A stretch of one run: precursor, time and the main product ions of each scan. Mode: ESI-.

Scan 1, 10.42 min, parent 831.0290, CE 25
168.041=2
224.068=1
279.231=100
283.262=34
490.329=1
508.338=5
770.566=41

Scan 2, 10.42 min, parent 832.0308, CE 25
168.041=4
224.067=2
279.231=100
280.234=66
283.262=32
284.266=22
490.328=1
508.337=4
509.340=5
770.570=3
771.570=67

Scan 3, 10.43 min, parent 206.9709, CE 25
118.991=17
121.028=4
161.043=3
162.981=100
163.074=1
164.894=2
168.150=1
206.971=46

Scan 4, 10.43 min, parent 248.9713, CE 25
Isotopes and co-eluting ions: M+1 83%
110.951=1
127.832=1
144.910=1
248.971=100

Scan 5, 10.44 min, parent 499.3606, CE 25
84.097=11
87.976=10
110.945=12
125.095=97
187.095=60
229.786=19
243.122=49
255.232=100
261.132=47
499.358=47

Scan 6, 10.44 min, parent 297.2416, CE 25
251.992=2
297.241=100

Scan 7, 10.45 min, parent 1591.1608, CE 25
78.670=7
95.705=6
123.070=6
168.044=6
255.231=36
279.231=100
281.247=76
283.263=36
369.930=8
406.452=7
531.834=6
744.553=78
770.565=68
771.580=10

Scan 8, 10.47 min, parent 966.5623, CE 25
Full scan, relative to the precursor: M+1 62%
112.984=100
139.083=5
180.971=11
328.979=5
750.677=6

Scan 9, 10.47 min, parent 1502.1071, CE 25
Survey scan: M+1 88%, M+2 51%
98.270=3
126.222=4
161.336=2
214.044=2
255.231=45
281.247=100
281.274=2
301.557=14
452.273=3
647.362=2
716.384=4
716.519=50
1041.149=3

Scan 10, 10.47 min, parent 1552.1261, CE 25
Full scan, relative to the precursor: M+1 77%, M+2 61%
78.957=3
95.810=2
98.272=2
118.209=3
140.010=3
141.217=3
203.514=2
259.243=7
271.751=2
281.246=3
283.262=43
283.295=4
301.545=3
303.231=100
372.956=3
480.305=9
766.535=57
1284.147=3

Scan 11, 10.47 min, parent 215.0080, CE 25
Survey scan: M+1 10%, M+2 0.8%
214.958=1
215.008=100

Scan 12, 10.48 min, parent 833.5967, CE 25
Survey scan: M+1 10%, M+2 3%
85.952=2
168.041=4
224.068=3
279.231=80
280.234=100
281.237=50
282.240=14
283.262=28
284.265=31
285.268=18
286.273=4
509.339=4
510.342=5
511.343=3
771.569=7
772.568=15
773.575=77
833.585=2

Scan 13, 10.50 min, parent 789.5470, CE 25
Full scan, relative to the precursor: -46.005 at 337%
78.957=25
80.881=13
110.942=16
152.994=71
228.928=24
281.246=47
282.248=31
283.262=88
284.265=55
290.190=15
315.383=14
419.254=69
420.257=49
437.267=20
536.098=13
702.513=100
729.580=37
789.541=21

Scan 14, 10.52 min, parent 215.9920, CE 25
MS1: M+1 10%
144.007=2
215.992=100

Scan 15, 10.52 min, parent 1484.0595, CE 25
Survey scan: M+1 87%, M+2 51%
156.996=4
172.038=5
196.035=5
255.231=33
259.240=7
281.246=68
283.262=40
303.231=100
480.302=7
716.519=36
766.535=49
870.837=5
1350.561=6

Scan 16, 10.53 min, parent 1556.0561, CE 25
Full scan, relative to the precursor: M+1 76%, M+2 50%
87.169=4
88.028=4
96.988=4
140.010=5
259.241=6
283.262=45
284.267=7
301.546=14
303.231=100
304.235=29
305.238=8
402.347=5
456.211=4
480.307=7
766.536=28
767.539=13
768.543=13
769.539=9

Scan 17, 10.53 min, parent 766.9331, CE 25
140.010=3
196.036=3
205.194=1
259.241=7
283.262=42
303.231=100
462.295=2
480.306=9

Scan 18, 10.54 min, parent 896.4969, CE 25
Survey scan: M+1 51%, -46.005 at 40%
126.903=19
279.988=9
297.999=24
303.232=27
413.218=8
433.188=25
564.260=45
584.228=20
896.492=100

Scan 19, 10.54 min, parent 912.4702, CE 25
91.929=12
110.929=14
259.734=15
285.978=34
534.222=14
536.240=39
552.233=18
580.234=100
581.231=15
600.199=24
604.585=14
820.458=60

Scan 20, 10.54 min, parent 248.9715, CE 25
106.146=1
110.936=2
248.971=100

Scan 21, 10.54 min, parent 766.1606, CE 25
78.580=31
139.888=38
145.628=31
223.880=37
301.534=100
303.232=85

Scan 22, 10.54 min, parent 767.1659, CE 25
78.957=1
140.010=3
196.036=3
205.194=1
259.241=7
283.262=45
303.231=100
462.296=2
480.306=8

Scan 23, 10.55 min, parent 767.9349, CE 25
78.957=1
140.010=6
196.036=4
205.194=2
259.241=7
260.245=6
283.262=46
284.265=33
303.231=100
304.234=86
462.296=1
463.300=1
480.306=7
481.310=9

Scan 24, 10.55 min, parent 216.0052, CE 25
144.007=100

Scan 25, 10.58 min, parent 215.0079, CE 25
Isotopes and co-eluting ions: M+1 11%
214.959=1
215.008=100
215.056=1

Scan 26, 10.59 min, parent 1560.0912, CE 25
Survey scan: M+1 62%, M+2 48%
140.010=4
196.037=6
259.241=6
283.262=40
284.267=11
285.021=4
301.553=9
303.231=100
304.234=24
305.238=5
309.278=10
329.247=22
480.306=9
766.537=23
767.538=9
768.541=8
769.556=5
792.546=23

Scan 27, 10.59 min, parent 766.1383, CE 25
95.771=83
98.262=100
227.263=81
263.461=91
637.299=95
697.860=92

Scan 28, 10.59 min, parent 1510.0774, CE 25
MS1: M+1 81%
79.315=7
98.273=6
109.118=5
140.010=7
168.060=8
196.036=8
222.410=6
279.231=8
281.246=100
283.261=40
301.556=16
303.230=98
307.261=11
480.305=9
578.176=6
742.532=38
766.538=46
841.266=5

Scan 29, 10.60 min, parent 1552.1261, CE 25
110.935=8
136.016=8
138.377=8
144.901=8
177.474=9
180.786=9
231.661=9
283.262=43
303.231=100
349.349=8
411.827=8
596.836=9
766.527=38

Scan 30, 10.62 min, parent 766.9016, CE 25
140.010=4
196.036=3
205.194=1
259.241=7
283.262=46
303.231=100
462.297=1
480.307=9

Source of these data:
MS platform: Thermo Q Exactive Plus Orbitrap
Run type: pooled QC
Method: negative mode, reversed phase C18
Run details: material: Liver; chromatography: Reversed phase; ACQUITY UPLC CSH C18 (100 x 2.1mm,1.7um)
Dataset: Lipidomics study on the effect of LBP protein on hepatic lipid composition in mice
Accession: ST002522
